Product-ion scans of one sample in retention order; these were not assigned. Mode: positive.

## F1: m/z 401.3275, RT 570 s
strong (>30%): 383.335 384.331
medium (5-30%): 109.103 111.119 118.075 119.051 146.101 148.121 152.152 155.075 158.103 159.118 173.130 181.127 211.122 215.178 219.212 230.174 247.238 257.016 287.281 289.254 327.195 358.322 365.319 381.316 399.241 399.308

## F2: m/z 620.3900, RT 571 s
strong (>30%): 96.087 163.079 205.122 226.962 234.234 257.093 280.851 284.308 293.128 323.079 328.118 343.186 373.230 402.303 433.254 462.351 483.269 494.339 515.409 529.350 536.591 551.229 563.360 603.444 609.408 617.377 618.433 618.561

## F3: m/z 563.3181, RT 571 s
strong (>30%): 109.063 121.026 173.074 183.128 185.134 226.952 228.961 253.154 257.077 259.065 307.270 324.110 329.702 362.925 432.256 483.343 520.586 523.054 544.415 545.079 546.078 560.143 560.383 560.755 561.259 561.332 561.386 561.458

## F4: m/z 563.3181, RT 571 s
strong (>30%): 63.998 120.091 122.095 125.982 167.050 183.093 222.910 226.950 227.143 265.142 282.194 291.208 294.937 320.873 328.197 352.910 362.927 389.184 394.834 410.057 463.293 481.324 499.036 508.335 529.323 560.558 561.255 561.409

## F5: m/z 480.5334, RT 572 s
strong (>30%): 98.972 140.070 141.062 147.084 150.095 155.110 158.970 168.065 169.065 203.103 209.947 256.299 269.006 270.333 283.181 309.241 347.306 409.325 414.261 437.290 439.298 440.310 441.300 441.336 441.830 477.361 478.242 478.330

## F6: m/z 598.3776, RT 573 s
strong (>30%): 159.121 166.991 201.021 226.948 235.130 275.134 281.181 282.294 294.941 331.174 373.264 384.271 419.756 430.920 461.273 497.326 499.319 523.377 529.381 538.273 539.232 539.386 561.297 563.184 595.379 595.501 595.917 596.401

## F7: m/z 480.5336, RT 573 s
strong (>30%): 93.073 105.068 133.105 149.890 168.065 195.000 199.003 219.214 238.100 242.285 270.306 276.049 294.169 297.140 314.275 364.241 364.895 431.379 433.366 441.306 451.245 463.312 477.321 477.379 478.301 478.404 478.454

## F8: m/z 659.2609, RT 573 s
strong (>30%): 103.984 109.067 136.119 187.051 204.068 289.048 486.217 521.198 530.206 540.219 541.226 542.243 583.263 599.263 600.262 609.253 621.365 627.251 632.286 636.291 641.274 651.324 652.280 657.280 657.369 657.420 657.526
medium (5-30%): 191.068

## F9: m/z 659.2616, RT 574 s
strong (>30%): 537.223 599.261 600.266 609.241 627.258 641.270 642.279
medium (5-30%): 207.133 483.205 499.210 521.194 522.198 538.230 539.197 540.211 541.221 583.263 584.272 585.232 587.263 601.269 610.248 615.287 619.287 628.256 629.271 643.292 651.792

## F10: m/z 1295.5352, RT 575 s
strong (>30%): 659.281 660.284
medium (5-30%): 661.287

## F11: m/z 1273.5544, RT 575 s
strong (>30%): 637.300 638.303
medium (5-30%): 619.288 620.295 639.304 659.280

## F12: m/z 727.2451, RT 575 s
strong (>30%): 659.279 660.286
medium (5-30%): 259.124 326.116 451.126 455.206 560.702 599.263 600.269 621.242 622.244 627.257 641.269 653.433 661.293 681.264 682.269 725.485
weak (<5%): 224.931 257.105 320.873 323.200 384.236 441.285 483.206 572.779 628.262 725.403

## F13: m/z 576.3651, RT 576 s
strong (>30%): 193.090 203.182 204.080 312.862 318.087 430.309 540.372 557.390 562.212 565.389 573.368 574.400
medium (5-30%): 133.087 177.115 235.124 261.135 330.121 342.228 371.198 372.080 402.790 538.403 544.321 557.286 559.384 565.898 573.832 574.339

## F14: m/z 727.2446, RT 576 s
strong (>30%): 621.239 659.280 660.280
medium (5-30%): 215.125 236.157 237.127 289.109 484.423 497.347 514.708 539.248 555.259 555.878 583.261 599.258 600.268 619.268 622.246 623.246 627.255 628.262 641.253 642.277 661.278 663.236 681.269 682.268 725.378

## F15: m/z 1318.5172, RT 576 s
strong (>30%): 637.296 638.301 659.281 660.282 681.262
medium (5-30%): 237.130 489.910 498.337 621.245 622.248 623.251 649.242 651.251 661.293 672.345 675.268 676.268 679.242 679.450 680.454 681.421 681.463 682.268 682.482 683.403 683.442 685.457 698.284

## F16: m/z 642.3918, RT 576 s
strong (>30%): 561.275 639.305
medium (5-30%): 487.242 505.247 560.270 562.278 589.269 590.270 620.292 621.297 622.298 638.304 640.308
weak (<5%): 460.219 559.269 639.404

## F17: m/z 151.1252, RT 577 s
strong (>30%): 134.097 135.103
medium (5-30%): 64.073 68.984 88.115 95.116 106.062 110.011 117.054 117.072 118.075 120.077 134.833 135.136 136.106 149.026 149.091 149.113

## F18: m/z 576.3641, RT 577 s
strong (>30%): 232.984 235.130 331.189 341.341 439.260 565.396 565.894 573.367 573.400 574.353 574.407
medium (5-30%): 121.107 167.063 174.998 177.112 220.935 225.090 235.097 259.078 276.155 387.187 439.757 439.823 475.247 486.366 540.340 541.354 573.245

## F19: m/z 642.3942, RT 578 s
strong (>30%): 561.276 639.306
medium (5-30%): 421.231 423.244 474.231 476.243 487.228 551.292 559.270 560.273 562.280 588.263 589.271 590.274 620.297 621.292 622.294 623.299 638.304 639.406 640.308 640.404
weak (<5%): 201.032 460.258 473.240 475.234 486.231 640.588

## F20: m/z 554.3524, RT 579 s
strong (>30%): 551.355 551.897 552.395
medium (5-30%): 125.133 133.089 169.063 211.189 254.137 267.149 302.115 336.262 345.251 358.770 377.205 385.358 425.310 437.762 477.852 485.828 487.378 511.372 516.857 522.901 543.385 550.834 551.264 551.630 551.829

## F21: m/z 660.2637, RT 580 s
strong (>30%): 577.775 578.286 583.271 641.272 651.281 652.266 658.382
medium (5-30%): 159.079 171.129 222.097 258.160 388.841 393.227 463.311 502.332 518.734 529.301 534.241 547.276 569.770 591.269 614.273 621.273 622.057 627.244 642.443 651.780 657.361

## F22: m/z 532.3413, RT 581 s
strong (>30%): 529.346 529.390 529.881 530.393
medium (5-30%): 123.064 144.076 145.106 162.090 210.120 221.113 241.160 249.145 254.074 276.156 283.175 333.181 336.269 362.941 395.235 441.366 447.407 455.314 465.348 467.179 487.374 521.369 529.309 529.809

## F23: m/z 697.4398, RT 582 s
strong (>30%): 523.373 695.449
medium (5-30%): 150.107 173.087 207.135 235.091 237.112 260.133 317.134 317.173 318.135 357.209 430.914 497.323 499.336 521.359 522.366 524.378 581.380 618.273 621.440 623.463 641.274 642.258 677.294 693.430 694.436 695.318

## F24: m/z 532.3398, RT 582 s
strong (>30%): 159.086 465.222 487.372 521.366 529.335 529.389 530.389
medium (5-30%): 82.867 122.101 177.097 195.059 232.131 235.137 249.149 261.152 264.067 274.079 298.177 333.191 345.247 421.729 456.358 471.356 475.296 513.392 529.790 529.996 530.317

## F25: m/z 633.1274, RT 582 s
strong (>30%): 329.240 465.223 549.272 559.273 619.299 631.276 631.451
medium (5-30%): 107.085 158.116 173.073 275.990 281.053 285.029 293.113 298.153 301.057 321.176 346.238 362.927 391.295 526.195 563.347 587.263 595.439 599.398 615.471 629.438 630.421

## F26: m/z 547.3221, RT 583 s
strong (>30%): 156.944 161.090 181.060 185.075 207.056 221.137 252.148 305.097 314.251 364.891 405.139 418.335 422.379 432.356 440.496 469.357 481.264 483.326 485.358 503.265 503.356 504.367 529.367 543.092 544.824 545.312 545.382 545.455

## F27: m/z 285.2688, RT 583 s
strong (>30%): 103.073 107.087 107.969 109.099 111.078 113.135 115.081 117.089 127.108 130.899 131.105 135.119 137.135 139.110 163.147 173.156 187.168 233.206 241.234 246.986 283.184 283.278
medium (5-30%): 145.116 151.147 189.016 262.072 266.268 283.232

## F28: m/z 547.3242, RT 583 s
strong (>30%): 101.060 135.081 149.094 173.155 217.159 218.099 248.916 277.145 287.147 289.126 307.089 321.190 322.919 376.177 391.299 416.226 421.329 465.236 466.378 468.348 485.363 503.389 529.378 533.309 544.420 544.462 544.545 545.376

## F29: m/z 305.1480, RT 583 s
strong (>30%): 123.113 159.121 167.990 195.173 219.102 225.052 243.210 258.227 285.278 286.281 303.105 303.132 303.161

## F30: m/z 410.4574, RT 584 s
strong (>30%): 121.098 131.086 151.076 155.112 167.078 167.102 168.075 172.122 199.146 205.869 209.198 224.061 237.063 254.191 255.207 333.279 341.198 341.231 341.309 347.384 371.153 391.325 393.345 393.370 395.364 408.012 408.237 408.348

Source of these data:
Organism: Cyanobacteria
Acquired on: maXis
Preparation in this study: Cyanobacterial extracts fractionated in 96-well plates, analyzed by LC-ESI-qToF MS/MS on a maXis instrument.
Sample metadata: method: LC-ESI-qToF MS/MS, maXis
Title: Cyanobacteria
Repository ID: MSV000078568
